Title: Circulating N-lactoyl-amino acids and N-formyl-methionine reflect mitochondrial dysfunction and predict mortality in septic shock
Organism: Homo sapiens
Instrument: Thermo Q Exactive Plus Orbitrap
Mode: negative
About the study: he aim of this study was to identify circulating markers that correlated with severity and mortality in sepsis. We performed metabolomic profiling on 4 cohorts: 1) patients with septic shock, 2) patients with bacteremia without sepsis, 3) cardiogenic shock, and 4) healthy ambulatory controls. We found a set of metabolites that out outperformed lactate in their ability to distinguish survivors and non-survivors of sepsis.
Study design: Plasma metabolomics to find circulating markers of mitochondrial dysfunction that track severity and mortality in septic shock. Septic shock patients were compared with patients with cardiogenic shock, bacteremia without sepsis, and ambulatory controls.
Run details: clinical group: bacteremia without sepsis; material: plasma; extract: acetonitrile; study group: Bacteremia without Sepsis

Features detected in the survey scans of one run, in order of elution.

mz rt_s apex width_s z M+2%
817.212 120 1.8e5 14 - -
473.260 120 1.4e5 17 1 -
256.053 120 1.3e5 19 - -
117.044 120 1.2e5 14 - -
298.872 120 1.1e5 13 - -
299.023 120 8.7e4 19 - -
127.076 120 8.4e4 21 - -
621.081 120 7.3e4 8 - -
114.038 120 5.9e4 28 - -
383.028 120 5.4e4 8 - -
515.763 120 4.8e4 13 - -
187.098 120 4.7e4 25 - -
235.084 120 3.8e4 15 - -
321.028 120 3.6e4 7 - -
156.998 120 3.5e4 20 - -
561.312 120 3.1e4 15 - -
159.103 122 6.2e5 30 1 -
643.079 122 4.4e5 23 1 -
429.234 122 2.4e5 17 1 -
147.045 122 1.4e5 19 - -
299.214 122 9.7e4 6 - -
406.022 122 8.8e4 5 - -
632.203 122 7.4e4 17 - -
201.113 122 6.1e4 22 - -
163.051 122 4.5e4 6 - -
610.373 122 4.4e4 13 - -
299.018 122 3.8e4 19 - -
242.176 123 2.1e5 22 1 -
231.150 123 1.3e5 15 - -
381.049 123 9.3e4 20 - -
167.071 123 8.8e4 18 - -
517.286 123 7.8e4 18 - -
250.109 123 3.6e4 24 - -
416.022 123 3.5e4 29 - -
386.211 123 3.1e4 11 - -
222.765 124 1.2e5 19 - -
90.986 124 1.1e5 8 - -
169.850 124 1.0e5 19 - -
255.067 124 4.5e4 19 - -
221.083 124 4.1e4 9 - -
171.848 124 3.9e4 17 - -
141.067 124 3.4e4 22 - -
227.129 124 3.2e4 18 - -
885.550 125 1.2e5 12 - -
179.844 125 1.1e5 15 - -
167.852 125 8.0e4 18 - -
74.763 125 7.3e4 21 - -
80.892 125 5.4e4 13 - -
220.767 125 5.4e4 18 - -
233.155 125 4.5e4 46 - -
173.036 125 4.4e4 42 - -
234.037 125 3.3e4 31 - -
508.340 125 3.2e4 14 - -
198.114 125 3.2e4 29 - -
580.326 125 3.2e4 8 - -
179.035 126 1.7e5 21 - -
181.842 126 9.1e4 15 - -
208.092 126 8.0e4 19 - -
257.060 126 5.4e4 19 - -
370.135 126 5.4e4 31 - -
225.113 126 3.7e4 18 - -
145.041 126 3.1e4 14 - -
151.040 127 4.3e5 21 1 -
402.952 127 1.8e5 13 1 -
122.033 127 1.5e5 18 - -
160.843 127 1.1e5 12 - -
303.681 127 1.1e5 17 - -
299.217 127 1.1e5 21 - -
301.683 127 8.3e4 17 - -
78.942 127 6.9e4 13 - -
186.077 127 6.7e4 24 - -
158.845 127 6.6e4 12 - -
162.841 127 5.8e4 11 - -
176.850 127 5.1e4 13 - -
216.034 127 4.6e4 13 - -
78.896 127 4.5e4 13 - -
160.922 127 3.9e4 12 - -
187.051 127 3.8e4 14 - -
329.165 127 3.6e4 11 - -
329.233 127 3.3e4 27 - -
233.027 127 3.2e4 8 - -
200.797 127 3.2e4 11 - -
141.031 127 3.1e4 17 - -
255.190 127 2.9e4 12 - -
179.868 127 2.9e4 9 - -
382.965 129 2.7e5 14 1 -
400.954 129 1.9e5 14 - -
400.057 129 1.1e5 12 - -
598.159 129 9.9e4 24 - -
516.124 129 9.3e4 18 - -
447.206 129 8.1e4 24 - -
102.038 129 7.7e4 128 - -
612.143 129 6.7e4 24 - -
618.064 129 6.2e4 13 - -
177.870 129 6.1e4 11 - -
305.679 129 5.8e4 17 - -
861.550 129 5.8e4 8 - -
516.542 129 5.4e4 18 - -
474.161 129 5.1e4 22 - -
600.250 129 4.5e4 13 - -
600.080 129 4.3e4 7 - -
104.026 129 3.9e4 41 - -
376.078 129 2.9e4 9 - -
107.050 130 5.1e5 4 - -
115.004 130 3.1e5 12 - -
224.763 130 8.4e4 19 - -
214.018 130 6.7e4 15 - -
250.766 130 5.9e4 14 - -
119.050 130 5.8e4 21 - -
198.799 130 5.7e4 13 - -
601.172 130 5.5e4 20 - -
380.945 130 5.4e4 9 - -
598.251 130 4.6e4 13 - -
339.002 130 4.5e4 14 - -
794.379 130 4.4e4 18 - -
175.872 130 4.2e4 8 - -
327.154 130 3.9e4 7 - -
185.155 130 3.8e4 22 - -
162.920 130 3.7e4 14 - -
357.101 130 3.7e4 12 - -
451.165 130 3.6e4 24 - -
627.349 130 3.3e4 8 - -
223.134 130 3.3e4 21 - -
311.223 130 3.2e4 12 - -
377.109 130 3.0e4 9 - -
318.110 130 3.0e4 19 - -
73.030 131 6.5e5 5 - -
72.993 131 4.5e5 17 - -
100.004 131 2.6e5 17 - -
180.827 131 2.2e5 14 - -
199.134 131 1.1e5 19 - -
146.987 131 5.6e4 25 - -
300.200 131 3.2e4 13 - -
337.004 132 6.4e4 9 - -
248.768 132 6.0e4 14 - -
585.331 132 4.8e4 23 - -
101.021 132 4.3e4 7 - -
604.281 132 3.6e4 13 - -
295.613 132 3.3e4 6 - -
468.199 132 3.2e4 20 - -
336.661 132 2.9e4 7 - -
182.825 133 3.7e5 14 - -
579.350 133 2.3e5 25 - -
184.823 133 1.9e5 14 - -
211.073 133 1.3e5 11 - -
552.331 133 9.7e4 23 - -
127.040 133 9.5e4 19 - -
490.177 133 9.5e4 29 - -
626.347 133 7.5e4 27 - -
620.062 133 5.8e4 14 - -
437.091 133 5.0e4 17 - -
257.078 133 4.3e4 11 - -
504.309 133 3.0e4 13 - -
580.363 135 4.0e5 29 1 -
602.347 135 2.3e5 26 1 -
574.252 135 2.2e5 14 1 85
151.051 135 2.0e5 12 - -
111.020 135 2.0e5 13 - -
565.362 135 1.2e5 26 1 -
105.038 135 7.1e4 20 - -
261.631 135 4.1e4 12 - -
202.933 135 3.5e4 7 - -
602.283 135 3.1e4 13 - -
115.015 135 2.9e4 17 - -
576.230 135 2.9e4 29 - -
582.378 136 6.9e5 27 1 7
73.030 136 6.4e5 68 - -
510.253 136 2.1e5 17 1 -
124.040 136 1.0e5 19 - -
568.362 136 5.7e4 21 - -
604.361 136 4.1e4 24 - -
133.066 136 3.4e4 16 - -
102.010 136 3.4e4 18 - -
537.331 137 6.0e5 25 1 6
578.246 137 2.1e5 34 1 -
449.255 137 1.8e5 29 1 -
561.331 137 1.2e5 24 1 -
113.036 137 1.2e5 14 - -
255.621 137 9.7e4 18 - -
177.128 137 8.0e4 25 - -
563.347 137 7.7e4 25 - -
113.061 137 4.7e4 40 - -
118.911 137 4.2e4 7 - -
345.156 137 4.1e4 29 - -
541.335 137 4.0e4 30 - -
78.922 137 3.7e4 12 - -
319.005 138 5.0e4 11 - -
120.909 138 3.6e4 15 - -
584.358 138 3.4e4 13 - -
106.044 139 9.6e4 16 - -
444.037 139 6.0e4 17 - -
165.894 139 5.2e4 14 - -
163.897 139 4.5e4 11 - -
221.118 139 4.0e4 16 - -
321.003 139 3.6e4 10 - -
158.989 139 3.1e4 17 - -
578.347 141 6.8e5 26 - -
406.022 141 2.9e5 10 1 -
167.083 141 2.7e5 19 - -
556.326 141 2.5e5 15 1 -
480.309 141 1.9e5 27 1 -
416.156 141 1.6e5 7 1 -
596.357 141 1.2e5 11 1 -
389.138 141 1.2e5 7 - -
540.331 141 1.1e5 25 - -
697.194 141 9.7e4 6 - -
175.059 141 5.6e4 16 - -
174.044 141 5.4e4 22 - -
225.038 141 5.1e4 9 - -
391.134 141 4.5e4 5 - -
216.124 141 4.3e4 37 - -
580.326 141 4.1e4 12 - -
166.993 141 4.0e4 36 - -
139.051 141 3.7e4 14 - -
247.145 141 3.5e4 10 - -
656.272 141 3.1e4 25 - -
157.062 141 3.1e4 21 - -
460.162 141 3.0e4 18 - -
106.047 141 3.0e4 10 - -
500.279 142 2.8e5 24 1 -
524.278 142 2.6e5 23 1 -
687.059 142 1.8e5 6 1 -
379.003 142 1.6e5 9 - -
183.027 142 1.4e5 16 - -
530.302 142 9.3e4 12 1 -
323.020 142 7.0e4 12 - -
199.109 142 6.7e4 10 - -
239.079 142 5.8e4 14 - -
380.997 142 5.4e4 24 - -
228.161 142 4.9e4 18 - -
409.236 142 4.8e4 15 - -
84.029 142 3.7e4 67 - -
636.350 143 3.0e4 15 - -
174.056 144 4.6e5 20 - -
275.056 144 5.9e4 10 - -
130.066 145 3.2e5 19 - -
156.991 145 2.9e5 107 - -
132.946 145 3.9e4 22 - -
97.041 147 4.0e5 45 - -
85.066 147 1.0e5 22 - -
478.295 147 9.7e4 26 - -
146.966 147 8.4e4 8 - -
180.013 147 6.8e4 15 - -
309.055 147 5.8e4 14 - -
114.936 147 4.7e4 31 - -
92.928 147 4.2e4 6 - -
205.010 147 3.9e4 11 - -
119.947 147 3.7e4 6 - -
101.981 147 2.9e4 5 - -
181.054 147 2.9e4 8 - -
143.021 147 2.9e4 26 - -
306.994 148 4.4e4 5 - -
526.315 149 4.6e4 21 - -
194.046 149 3.8e4 17 - -
226.049 149 3.8e4 9 - -
308.992 149 3.4e4 5 - -
135.895 149 3.0e4 11 - -
476.278 151 2.6e5 25 1 -
263.044 151 1.5e5 10 - -
182.989 151 4.3e4 29 - -
534.251 151 4.1e4 13 - -
298.603 151 3.6e4 8 - -
224.057 152 3.2e5 8 - -
204.971 152 8.3e4 11 - -
134.973 152 7.6e4 13 - -
265.041 152 5.3e4 9 - -
136.991 152 4.1e4 35 - -
164.978 152 3.8e4 11 - -
337.120 152 3.3e4 15 - -
391.177 152 3.2e4 9 - -
236.093 153 3.3e5 10 1 -
469.227 153 3.1e5 14 1 -
145.051 153 2.8e5 10 - -
452.279 153 2.2e5 19 1 -
512.269 153 2.1e5 11 1 -
657.332 153 2.0e5 13 1 -
145.087 153 1.9e5 47 - -
176.984 153 1.8e5 11 - -
169.123 153 1.6e5 25 - -
227.068 153 1.3e5 9 - -
181.010 153 1.1e5 11 - -
179.038 153 1.1e5 57 - -
192.067 153 9.4e4 24 - -
199.098 153 9.2e4 13 - -
246.981 153 8.6e4 11 - -
232.979 153 8.5e4 10 - -
226.088 153 8.2e4 9 - -
96.978 153 7.6e4 11 - -
254.961 153 7.5e4 10 - -
175.098 153 7.3e4 20 - -
199.007 153 6.9e4 15 - -
289.112 153 6.6e4 8 - -
256.628 153 5.9e4 6 - -
253.615 153 5.6e4 11 - -
175.985 153 5.1e4 10 - -
277.156 153 5.0e4 13 - -
164.002 153 4.9e4 19 - -
223.020 153 4.8e4 11 - -
195.066 153 4.5e4 11 - -
341.124 153 4.4e4 18 - -
283.167 153 4.2e4 18 - -
187.061 153 3.8e4 17 - -
112.015 153 3.6e4 16 - -
225.080 153 3.4e4 11 - -
375.145 153 3.1e4 6 - -
119.017 154 7.0e5 11 - -
75.009 154 6.5e5 13 - -
289.617 154 5.7e5 10 2 -
206.082 154 5.5e5 12 - -
296.617 154 5.2e5 10 2 -
295.112 154 3.5e5 11 2 -
471.242 154 3.3e5 11 1 -
76.970 154 2.9e5 11 - -
209.046 154 2.9e5 11 1 -
389.092 154 2.7e5 11 1 -
157.087 154 2.4e5 19 - -
196.994 154 2.3e5 11 - -
348.103 154 2.1e5 14 1 -
99.007 154 2.1e5 18 - -
207.060 154 2.1e5 11 1 -
154.947 154 1.9e5 11 - -
403.140 154 1.9e5 20 1 -
285.207 154 1.8e5 14 1 -
584.113 154 1.7e5 10 1 -
467.196 154 1.3e5 13 1 -
173.958 154 1.3e5 9 - -
520.151 154 1.2e5 12 1 -
265.144 154 1.2e5 12 - -
175.025 154 1.2e5 14 - -
213.086 154 1.1e5 8 - -
453.180 154 1.1e5 16 - -
311.169 154 1.1e5 10 - -
88.004 154 1.1e5 11 - -
327.154 154 1.0e5 9 - -
106.059 154 1.0e5 10 - -
344.157 154 1.0e5 11 2 -
174.955 154 1.0e5 9 - -
315.136 154 9.5e4 11 - -
283.192 154 8.9e4 18 - -
233.056 154 8.5e4 14 - -
503.323 154 8.5e4 21 - -
570.128 154 8.5e4 15 - -
325.185 154 8.4e4 10 - -
232.925 154 7.4e4 5 - -
159.066 154 7.4e4 14 - -
265.108 154 6.9e4 13 - -
241.087 154 6.6e4 9 - -
187.098 154 6.5e4 22 - -
350.034 154 6.3e4 10 - -
195.115 154 6.1e4 11 - -
169.087 154 6.0e4 17 - -
215.046 154 5.9e4 11 - -
186.077 154 5.5e4 13 - -
200.986 154 5.3e4 10 - -
268.112 154 5.0e4 9 - -
497.275 154 5.0e4 20 - -
245.035 154 4.9e4 21 - -
437.149 154 4.9e4 21 - -
144.067 154 4.8e4 19 - -
156.001 154 4.8e4 63 - -
138.986 154 4.8e4 13 - -
274.112 154 4.3e4 6 - -
198.966 154 4.3e4 9 - -
532.089 154 4.1e4 30 - -
242.104 154 4.0e4 7 - -
326.146 154 3.8e4 7 - -
297.153 154 3.8e4 6 - -
161.082 154 3.8e4 15 - -
188.939 154 3.7e4 9 - -
167.108 154 3.6e4 36 - -
156.955 154 3.5e4 6 - -
166.051 154 3.4e4 11 - -
128.010 154 3.3e4 21 - -
239.129 154 3.2e4 14 - -
190.051 154 3.1e4 10 - -
103.004 156 5.3e5 23 - -
202.109 156 2.8e5 14 1 -
170.082 156 2.1e5 10 - -
336.160 156 2.0e5 9 2 -
279.614 156 1.9e5 10 2 -
511.218 156 1.5e5 19 - -
103.015 156 1.4e5 7 - -
117.929 156 1.3e5 15 - -
210.092 156 1.3e5 8 - -
181.087 156 1.2e5 13 - -
95.980 156 1.0e5 10 - -
172.098 156 9.1e4 14 - -
263.078 156 8.7e4 10 - -
253.108 156 8.2e4 11 - -
218.031 156 8.0e4 13 - -
127.999 156 7.6e4 16 - -
287.087 156 7.3e4 11 - -
562.302 156 7.2e4 23 1 -
286.604 156 7.1e4 8 - -
304.113 156 6.7e4 10 - -
115.944 156 6.5e4 10 - -
268.029 156 5.8e4 12 - -
171.066 156 5.8e4 20 - -
230.013 156 5.8e4 12 - -
241.615 156 5.7e4 6 - -
